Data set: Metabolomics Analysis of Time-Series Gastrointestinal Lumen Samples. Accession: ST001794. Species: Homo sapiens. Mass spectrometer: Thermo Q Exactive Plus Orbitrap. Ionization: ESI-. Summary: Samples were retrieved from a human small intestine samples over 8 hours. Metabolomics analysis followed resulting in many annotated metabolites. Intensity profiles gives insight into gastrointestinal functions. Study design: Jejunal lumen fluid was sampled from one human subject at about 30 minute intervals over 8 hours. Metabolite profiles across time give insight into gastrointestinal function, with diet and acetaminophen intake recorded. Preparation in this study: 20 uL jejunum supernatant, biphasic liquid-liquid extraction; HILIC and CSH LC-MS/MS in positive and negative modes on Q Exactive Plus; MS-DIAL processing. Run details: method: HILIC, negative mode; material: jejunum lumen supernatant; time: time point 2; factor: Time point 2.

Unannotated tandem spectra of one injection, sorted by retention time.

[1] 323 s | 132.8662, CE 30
large, 20-100%: 132.8661. small, 0-20%: 111.9540.

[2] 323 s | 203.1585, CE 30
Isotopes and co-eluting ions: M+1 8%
large, 20-100%: 74.2905 80.2886 117.8511 122.3292.

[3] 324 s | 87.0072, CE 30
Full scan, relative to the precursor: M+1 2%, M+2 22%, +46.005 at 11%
large, 20-100%: 50.6632 52.1113 54.7999 60.7470 69.3065 87.0073.

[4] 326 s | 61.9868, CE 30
large, 20-100%: 61.9868.

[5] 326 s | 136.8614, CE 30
large, 20-100%: 136.8611. small, 0-20%: 51.0422 92.9182 108.8981.

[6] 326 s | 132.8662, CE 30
large, 20-100%: 132.8661. small, 0-20%: 84.0078.

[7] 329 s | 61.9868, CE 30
large, 20-100%: 61.9868.

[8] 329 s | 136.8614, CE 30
large, 20-100%: 136.8611. small, 0-20%: 92.9185 108.8979.

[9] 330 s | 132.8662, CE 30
large, 20-100%: 132.8661. small, 0-20%: 115.0023.

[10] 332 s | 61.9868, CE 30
large, 20-100%: 61.9867.

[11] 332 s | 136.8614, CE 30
large, 20-100%: 136.8611. small, 0-20%: 68.9279 92.9183 108.8980 127.1041.

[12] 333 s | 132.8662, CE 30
large, 20-100%: 132.8661.

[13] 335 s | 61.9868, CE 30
large, 20-100%: 61.9867.

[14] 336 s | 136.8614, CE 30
large, 20-100%: 136.8611. small, 0-20%: 93.9497 104.9976 108.8976.

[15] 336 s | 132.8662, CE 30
large, 20-100%: 132.8661. small, 0-20%: 104.9316 116.1126.

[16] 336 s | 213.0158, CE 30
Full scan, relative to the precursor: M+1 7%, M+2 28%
large, 20-100%: 63.9610 64.9686 147.0993 149.1151 197.9913 213.0148. small, 0-20%: 92.0488 93.0523 140.8226 140.9999 142.0037.

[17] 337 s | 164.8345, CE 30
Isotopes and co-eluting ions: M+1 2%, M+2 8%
large, 20-100%: 164.8346. small, 0-20%: 71.0123 71.0988 120.9152 121.0279.

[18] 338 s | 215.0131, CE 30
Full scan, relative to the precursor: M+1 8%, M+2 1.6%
large, 20-100%: 178.9183.

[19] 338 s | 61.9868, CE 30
large, 20-100%: 61.9867.

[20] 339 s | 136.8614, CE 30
large, 20-100%: 136.8611. small, 0-20%: 56.9120 92.9181 108.8980.

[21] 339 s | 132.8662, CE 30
large, 20-100%: 132.8662. small, 0-20%: 132.8423.

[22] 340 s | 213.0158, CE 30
large, 20-100%: 63.9607 64.9687 147.0995 149.1149. small, 0-20%: 93.0524 111.8731 140.0446 142.0036 197.9903 213.0155.

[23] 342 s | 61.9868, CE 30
large, 20-100%: 61.9867.

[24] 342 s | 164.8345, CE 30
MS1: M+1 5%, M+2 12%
large, 20-100%: 164.8348. small, 0-20%: 92.8586 112.8528 117.1384 121.0277 136.9305.

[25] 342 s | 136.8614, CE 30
large, 20-100%: 136.8610. small, 0-20%: 53.2015 67.7213 108.8979.

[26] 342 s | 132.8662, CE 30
large, 20-100%: 132.8661.

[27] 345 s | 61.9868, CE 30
large, 20-100%: 61.9867.

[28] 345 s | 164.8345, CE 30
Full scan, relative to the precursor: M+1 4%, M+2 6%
large, 20-100%: 164.8348. small, 0-20%: 111.9198 121.0275.

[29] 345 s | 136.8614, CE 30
large, 20-100%: 136.8610. small, 0-20%: 50.4367 60.7007 61.1071 77.3331 82.5046 92.9184 108.8980.

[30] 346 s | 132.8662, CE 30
large, 20-100%: 132.8661. small, 0-20%: 132.8365.

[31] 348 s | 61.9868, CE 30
large, 20-100%: 61.9868.

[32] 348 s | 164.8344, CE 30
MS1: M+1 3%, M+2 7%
large, 20-100%: 164.8347. small, 0-20%: 88.1166 121.0278 122.8929.

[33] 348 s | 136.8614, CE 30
large, 20-100%: 136.8611. small, 0-20%: 92.9185 108.8983.

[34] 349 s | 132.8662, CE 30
large, 20-100%: 132.8661.

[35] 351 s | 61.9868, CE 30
large, 20-100%: 61.9867.

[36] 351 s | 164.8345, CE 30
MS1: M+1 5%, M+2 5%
large, 20-100%: 164.8347. small, 0-20%: 69.9311 121.0278.

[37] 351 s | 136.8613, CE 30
large, 20-100%: 136.8611. small, 0-20%: 71.1241 92.9183 108.8977 125.3326.

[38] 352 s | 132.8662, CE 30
large, 20-100%: 132.8661. small, 0-20%: 55.0858 96.1283 119.0501.

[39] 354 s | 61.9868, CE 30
large, 20-100%: 61.9868.

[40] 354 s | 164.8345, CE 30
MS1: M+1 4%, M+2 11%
large, 20-100%: 164.8347. small, 0-20%: 63.0461 121.0280.
